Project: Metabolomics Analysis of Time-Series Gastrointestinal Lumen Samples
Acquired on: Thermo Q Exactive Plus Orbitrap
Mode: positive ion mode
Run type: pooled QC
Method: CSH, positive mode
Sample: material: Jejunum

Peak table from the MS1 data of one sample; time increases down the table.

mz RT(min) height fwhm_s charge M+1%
1267.0755 11.11 1.2e5 3 - -
214.1455 11.12 6.9e5 6 - -
873.7854 11.13 3.8e5 5 - -
868.8303 11.13 3.7e5 5 - -
925.8993 11.13 3.5e5 5 1 63
896.8502 11.13 2.9e5 4 - -
214.1096 11.13 3.7e5 21 - -
448.3519 11.15 1.3e5 5 - -
198.1968 11.17 1.4e5 5 - -
864.8046 11.17 1.2e5 3 - -
158.9647 11.17 4.7e5 230 - -
890.8192 11.17 2.4e5 5 1 79
1266.0720 11.17 1.7e5 5 - -
180.1026 11.18 1.4e5 6 - -
214.0334 11.19 7.8e5 15 - -
895.7763 11.19 2.7e5 5 1 67
284.9113 11.20 1.5e5 6 - -
214.9578 11.21 1.8e5 4 - -
803.5467 11.22 3.7e5 7 - -
304.2622 11.22 2.1e5 7 - -
214.0288 11.22 1.8e5 3 - -
256.0473 11.22 1.3e5 5 - -
187.1269 11.22 1.2e5 3 - -
217.1056 11.23 2.2e5 9 - -
734.8261 11.23 1.2e5 8 - -
294.9401 11.24 4.2e5 257 - -
142.0043 11.25 3.9e5 10 - -
173.0792 11.25 1.7e5 8 - -
159.0272 11.25 1.4e5 15 - -
214.0613 11.25 1.2e5 4 - -
540.8916 11.26 6.6e5 194 - -
252.0467 11.26 1.8e5 6 - -
140.9980 11.26 1.2e5 9 - -
857.7607 11.26 5.4e5 3 1 45
430.2449 11.26 2.4e5 9 - -
804.5493 11.26 2.1e5 5 - -
214.0644 11.26 1.5e5 3 - -
352.2474 11.26 1.4e5 6 - -
318.2418 11.27 3.8e5 45 - -
852.8053 11.27 3.1e5 4 1 51
334.2366 11.27 1.9e5 6 - -
666.8385 11.27 1.5e5 5 - -
378.2993 11.27 1.4e5 3 - -
366.3744 11.27 1.4e5 9 - -
449.3391 11.28 3.3e5 22 - -
692.8372 11.28 2.3e5 21 - -
410.8576 11.28 1.9e5 7 - -
490.8714 11.28 1.8e5 22 - -
258.1507 11.28 1.7e5 12 - -
213.2327 11.28 1.2e5 5 - -
381.2999 11.28 1.2e5 2 - -
469.3308 11.29 1.5e5 4 - -
227.2073 11.29 1.6e5 9 - -
158.0194 11.29 1.2e5 5 - -
701.6235 11.30 8.5e5 5 1 47
214.1451 11.30 6.2e5 7 - -
717.5971 11.30 2.2e5 5 - -
1091.9018 11.30 1.6e5 5 1 64
214.0747 11.31 6.6e5 81 - -
164.1370 11.31 1.4e5 4 - -
214.0310 11.32 6.9e5 6 - -
724.6983 11.33 1.5e5 2 - -
930.8528 11.34 3.2e5 3 1 81
1380.2555 11.34 2.9e5 5 1 86
696.6678 11.34 2.7e5 2 1 69
436.3281 11.34 2.7e5 48 - -
1354.2398 11.34 1.9e5 5 1 90
962.9132 11.34 1.6e5 2 1 78
844.8003 11.34 1.3e5 7 - -
703.6296 11.34 1.2e5 5 - -
974.9156 11.35 8.8e5 4 1 49
139.1235 11.35 8.3e5 36 1 7
472.9039 11.35 6.8e5 234 - -
878.8212 11.35 6.7e5 3 1 56
883.7760 11.35 6.2e5 4 1 57
988.9314 11.35 6.2e5 4 1 64
932.8677 11.35 5.6e5 4 1 54
925.7665 11.35 3.9e5 5 - -
948.8988 11.35 3.2e5 3 1 48
935.8077 11.35 3.0e5 4 1 59
478.3723 11.35 1.8e5 5 - -
1000.9304 11.35 1.3e5 2 - -
186.2224 11.35 2.0e5 43 - -
214.1505 11.36 6.6e5 5 - -
196.1809 11.36 1.8e5 7 - -
926.7690 11.37 2.3e5 4 - -
976.9215 11.37 1.6e5 2 - -
214.0713 11.38 3.6e5 7 - -
135.1021 11.38 6.0e5 58 - -
214.1163 11.39 1.8e5 5 - -
142.0043 11.40 4.0e5 9 - -
321.2606 11.41 1.5e5 5 - -
422.8837 11.44 2.3e5 19 - -
177.0222 11.44 1.2e5 2 - -
218.9207 11.44 2.6e5 48 - -
198.1969 11.44 1.5e5 11 - -
214.1483 11.45 8.7e5 14 - -
369.3530 11.45 2.0e5 3 1 21
534.4538 11.45 1.9e5 9 - -
722.6838 11.46 8.6e5 5 1 53
214.0362 11.46 5.6e5 3 - -
1432.2896 11.46 4.0e5 5 1 120
750.7154 11.46 3.3e5 5 - -
676.8667 11.46 2.7e5 46 - -
744.8541 11.46 2.0e5 25 - -
548.4694 11.46 1.5e5 4 - -
1381.2594 11.46 1.3e5 3 - -
172.2067 11.47 3.0e5 243 - -
214.0677 11.47 2.5e5 4 - -
159.0272 11.47 1.9e5 12 - -
422.3280 11.47 1.5e5 6 - -
556.8624 11.47 2.5e5 39 - -
198.1785 11.47 2.2e5 3 - -
566.8910 11.47 2.1e5 5 - -
751.7182 11.48 1.6e5 4 - -
196.1830 11.48 1.3e5 4 - -
196.1603 11.50 1.5e5 3 - -
435.3234 11.50 8.2e5 47 - -
743.6135 11.50 3.6e5 7 1 50
729.6464 11.50 2.5e5 5 - -
167.0346 11.50 1.2e5 2 - -
546.8333 11.51 1.5e5 12 - -
1117.9171 11.51 1.4e5 5 1 88
588.8215 11.51 1.3e5 3 - -
196.1195 11.51 1.2e5 3 - -
225.2101 11.53 4.6e5 47 - -
488.8743 11.53 4.6e5 48 - -
196.2198 11.53 1.3e5 16 - -
164.1370 11.53 1.2e5 4 - -
214.0679 11.53 2.8e5 10 - -
214.1163 11.53 2.2e5 4 - -
213.2285 11.53 2.1e5 10 - -
237.0769 11.53 1.9e5 20 - -
214.9577 11.53 1.8e5 10 - -
252.0467 11.54 2.0e5 13 - -
227.2074 11.54 1.5e5 4 - -
854.8301 11.55 1.6e5 5 - -
142.0044 11.56 4.2e5 4 - -
252.2331 11.56 1.2e5 2 - -
173.0792 11.57 1.9e5 12 - -
198.9575 11.57 1.2e5 5 - -
430.2453 11.58 2.7e5 14 - -
304.2623 11.58 1.8e5 14 - -
760.8260 11.59 1.5e5 8 - -
160.0150 11.60 1.3e5 5 - -
213.2332 11.60 1.2e5 5 - -
214.1449 11.60 6.1e5 5 - -
159.0270 11.60 1.5e5 2 - -
424.8984 11.60 1.4e5 7 - -
125.1078 11.61 6.6e5 54 - -
258.1508 11.62 2.1e5 9 - -
885.7909 11.62 1.9e5 3 1 61
352.2473 11.62 1.3e5 11 - -
241.2231 11.62 1.2e5 5 - -
498.9030 11.63 3.6e5 46 - -
215.1058 11.63 1.6e5 9 - -
139.1235 11.63 8.5e5 11 - -
336.2522 11.63 3.5e5 20 - -
187.0582 11.63 2.5e5 47 - -
334.2367 11.63 1.9e5 10 - -
702.8663 11.63 1.8e5 17 - -
159.0271 11.63 1.3e5 2 - -
598.8505 11.64 3.3e5 46 - -
803.5467 11.64 3.1e5 13 - -
354.8960 11.64 1.7e5 25 - -
880.8344 11.64 1.5e5 4 - -
140.9977 11.64 1.3e5 5 - -
213.2284 11.65 2.0e5 2 - -
214.9575 11.65 1.9e5 3 - -
666.8378 11.65 1.5e5 2 - -
142.0044 11.66 4.2e5 5 - -
786.8428 11.66 1.5e5 5 - -
342.8701 11.66 1.5e5 8 - -
320.2574 11.66 6.0e5 37 - -
239.2256 11.66 3.2e5 38 - -
214.0646 11.66 1.7e5 6 - -
608.8792 11.68 5.6e5 155 - -
804.5494 11.68 1.9e5 11 - -
626.3516 11.69 1.2e5 3 - -
478.8456 11.69 1.5e5 12 - -
624.8508 11.69 1.3e5 7 - -
937.8231 11.70 2.5e5 4 1 76
214.1131 11.70 1.9e5 10 - -
138.1283 11.70 1.7e5 13 - -
932.8676 11.70 1.7e5 4 - -
911.8064 11.70 1.5e5 3 - -
530.8626 11.71 3.0e5 23 - -
401.3753 11.71 1.3e5 2 - -
172.1340 11.71 1.3e5 2 - -
200.1928 11.72 1.7e5 14 - -
196.2210 11.72 1.3e5 17 - -
214.1165 11.73 1.8e5 4 - -
213.2285 11.74 1.9e5 11 - -
158.0200 11.74 1.3e5 4 - -
161.0075 11.75 1.3e5 4 - -
942.7379 11.75 1.2e5 3 - -
352.8990 11.75 5.1e5 48 - -
211.1944 11.75 2.4e5 17 - -
196.1598 11.75 1.5e5 7 - -
216.9235 11.76 7.0e5 279 - -
420.8865 11.76 6.0e5 48 - -
465.3787 11.76 4.8e5 82 - -
534.4537 11.76 2.3e5 7 - -
1119.9339 11.76 2.1e5 5 1 69
548.4697 11.76 1.6e5 4 - -
339.3464 11.76 1.6e5 5 - -
424.8987 11.76 1.3e5 2 - -
682.8089 11.76 1.3e5 3 - -
412.8550 11.77 1.3e5 9 - -
196.1810 11.78 1.7e5 12 - -
158.0353 11.78 1.6e5 31 - -
215.1058 11.78 1.5e5 4 - -
419.3173 11.79 1.5e5 1 - -
458.4223 11.79 1.4e5 2 - -
383.3647 11.79 4.6e5 6 1 27
399.3961 11.79 2.8e5 4 - -
167.0347 11.79 2.1e5 4 - -
745.6289 11.80 4.4e5 6 1 68
301.2902 11.80 2.1e5 4 - -
131.0860 11.80 1.8e5 5 - -
135.1173 11.81 8.0e5 5 - -
259.2431 11.81 6.2e5 4 - -
150.0272 11.81 5.1e5 15 - -
298.2752 11.81 3.5e5 55 - -
780.7622 11.81 6.6e5 5 1 54
159.2604 11.81 6.2e5 4 - -
142.0044 11.81 4.8e5 12 - -
159.1531 11.81 3.5e5 4 - -
142.9968 11.81 3.4e5 79 - -
245.2275 11.81 3.0e5 4 - -
738.7119 11.81 2.9e5 2 - -
357.8346 11.81 2.8e5 4 2 48
145.1017 11.81 2.7e5 3 - -
159.3722 11.81 2.3e5 3 - -
128.0625 11.81 2.3e5 3 - -
129.0702 11.81 2.2e5 2 - -
357.8468 11.81 1.5e5 3 - -
257.2273 11.82 8.3e5 5 - -
707.6733 11.82 8.2e5 4 1 58
181.1765 11.82 7.1e5 4 2 16
181.4222 11.82 6.3e5 4 - -
133.1016 11.82 5.7e5 4 - -
447.3485 11.82 5.5e5 56 - -
371.3171 11.82 4.9e5 2 1 22
181.4273 11.82 4.3e5 4 - -
217.1958 11.82 3.8e5 5 - -
313.2902 11.82 3.4e5 5 - -
370.2250 11.82 2.7e5 4 - -
187.1488 11.82 2.6e5 4 - -
159.2645 11.82 1.4e5 2 - -
181.6735 11.82 1.3e5 5 - -
287.2746 11.83 5.5e5 4 - -
229.1961 11.83 4.8e5 4 - -
247.2432 11.83 4.5e5 4 - -
215.1802 11.83 4.4e5 4 - -
285.2587 11.83 4.1e5 2 - -
350.2555 11.83 3.0e5 3 - -
750.7151 11.83 2.7e5 4 - -
386.3800 11.83 2.5e5 5 - -
261.2589 11.83 2.4e5 3 - -
159.0273 11.83 2.1e5 21 - -
358.0981 11.83 2.0e5 5 - -
751.7125 11.84 6.3e5 4 - -
203.1801 11.84 6.2e5 4 - -
273.2588 11.84 5.4e5 4 - -
189.1644 11.84 5.4e5 4 - -
725.7782 11.84 4.2e5 3 - -
358.0849 11.84 3.6e5 4 - -
159.0416 11.84 3.2e5 3 - -
205.1959 11.84 3.0e5 3 - -
121.0288 11.84 1.2e5 4 - -
219.2115 11.85 5.7e5 4 - -
236.1686 11.85 5.4e5 2 - -
214.1062 11.85 5.3e5 38 - -
299.2743 11.85 2.5e5 3 - -
271.2430 11.85 1.5e5 4 - -
233.2274 11.85 4.5e5 5 - -
193.1959 11.85 2.0e5 3 - -
214.1096 11.86 3.6e5 17 - -
279.1601 11.87 6.7e5 54 - -
304.1791 11.87 3.8e5 2 - -
140.9979 11.87 1.7e5 14 - -
151.0971 11.88 2.0e5 2 - -
125.1078 11.88 6.9e5 12 - -
498.9030 11.88 2.6e5 12 - -
130.1617 11.90 2.6e5 3 - -
196.1808 11.90 1.9e5 4 - -
302.1416 11.90 1.3e5 12 - -
142.0043 11.90 4.5e5 3 - -
318.2418 11.90 3.0e5 14 - -
438.3501 11.90 2.8e5 21 - -
566.8906 11.90 1.3e5 4 - -
600.8477 11.90 1.3e5 3 - -
356.9107 11.91 1.2e5 5 - -
139.1235 11.92 8.9e5 14 - -
546.8333 11.92 1.9e5 4 - -
676.8666 11.92 1.8e5 4 - -
214.0645 11.92 1.6e5 4 - -
194.1182 11.92 1.4e5 3 - -
429.2418 11.93 4.1e5 13 1 33
556.8624 11.93 3.1e5 15 - -
743.6704 11.93 2.5e5 2 - -
908.8671 11.93 1.6e5 4 1 70
803.5458 11.93 1.5e5 4 - -
960.8983 11.94 1.7e5 2 - -
624.8501 11.94 1.2e5 8 - -
214.0679 11.96 2.0e5 7 - -
142.1596 11.96 1.6e5 2 - -
304.1774 11.96 1.5e5 2 - -
663.4557 11.96 1.4e5 7 - -
734.8261 11.96 1.3e5 5 - -
666.8377 11.96 1.3e5 4 - -
732.6743 11.96 1.3e5 2 - -
192.1391 11.96 1.8e5 4 - -
692.8371 11.96 1.7e5 11 - -
214.1489 11.97 8.6e5 4 - -
180.1602 11.98 1.6e5 3 - -
436.3276 11.99 3.0e5 48 - -
252.0468 11.99 1.3e5 2 - -
488.9575 11.99 1.2e5 4 - -
214.0295 11.99 4.2e5 3 - -
258.1508 11.99 1.2e5 9 - -
341.3179 12.00 1.8e5 9 - -
152.1440 12.00 1.2e5 3 - -
183.1945 12.01 1.3e5 9 - -
214.9578 12.01 1.7e5 12 - -
462.8750 12.01 1.2e5 9 - -
214.1451 12.02 7.7e5 9 - -
142.9967 12.02 3.2e5 7 - -
215.1058 12.02 1.4e5 5 - -
422.3280 12.03 1.7e5 6 - -
437.8768 12.03 1.2e5 7 - -
369.3529 12.04 8.5e5 3 1 25
214.0713 12.04 4.1e5 19 - -
336.2521 12.04 3.1e5 30 - -
752.7308 12.04 2.7e5 2 - -
481.4004 12.04 2.1e5 2 - -
757.6865 12.04 2.1e5 3 - -
448.3522 12.04 1.7e5 4 - -
227.9563 12.04 1.3e5 8 - -
506.4225 12.04 1.4e5 2 - -
214.1062 12.06 6.1e5 13 - -
352.2473 12.06 1.6e5 3 - -
196.1810 12.06 1.6e5 18 - -
220.0518 12.07 1.9e5 9 - -
465.3787 12.07 7.1e5 50 - -
320.2574 12.07 5.1e5 31 - -
760.8281 12.07 2.5e5 3 1 45
304.2622 12.07 1.6e5 4 - -
419.3171 12.07 1.2e5 6 - -
297.2631 12.08 2.7e5 35 - -
451.3631 12.08 1.4e5 5 - -
238.0687 12.08 1.3e5 2 - -
334.2365 12.09 1.6e5 4 - -
415.3912 12.09 1.5e5 6 - -
198.9575 12.09 1.3e5 19 - -
381.2997 12.09 1.2e5 13 - -
359.3284 12.09 1.2e5 14 - -
399.3601 12.10 1.5e5 3 - -
158.0199 12.10 1.5e5 10 - -
214.0644 12.10 2.0e5 12 - -
140.9979 12.10 1.3e5 18 - -
339.3464 12.13 2.2e5 15 - -
252.2332 12.13 1.3e5 4 - -
217.0987 12.13 1.3e5 4 - -
362.0191 12.14 1.4e5 4 - -
201.0590 12.15 1.9e5 2 - -
372.0480 12.15 1.6e5 5 - -
122.0969 12.15 1.3e5 5 - -
214.0303 12.16 6.5e5 4 - -
188.0545 12.16 5.1e5 37 - -
304.1798 12.16 1.2e5 1 - -
223.2175 12.16 1.2e5 11 - -
214.0362 12.17 7.5e5 5 - -
466.3817 12.18 1.5e5 5 - -
415.3911 12.18 1.8e5 3 - -
398.3840 12.18 1.8e5 15 - -
478.4309 12.18 1.3e5 5 - -
142.0043 12.19 4.6e5 17 - -
343.3333 12.19 2.5e5 18 - -
214.1132 12.19 2.2e5 8 - -
141.1392 12.19 1.3e5 4 - -
188.1287 12.19 1.3e5 4 - -
177.0223 12.20 1.8e5 2 - -
197.1681 12.20 1.4e5 39 - -
338.3430 12.21 8.8e5 55 - -
218.0852 12.21 2.9e5 23 - -
166.1597 12.21 1.3e5 5 - -
263.2381 12.21 1.3e5 4 - -
281.2682 12.22 2.8e5 40 - -
386.3839 12.22 1.5e5 6 - -
391.3158 12.23 2.0e5 3 - -
663.4557 12.23 1.2e5 2 - -
158.0355 12.23 1.8e5 12 - -
170.1182 12.23 1.5e5 2 - -
302.1989 12.23 1.4e5 10 - -
214.0306 12.24 7.7e5 5 - -
259.1484 12.26 3.6e5 48 - -
214.0678 12.26 1.8e5 4 - -
254.2489 12.26 2.0e5 6 - -
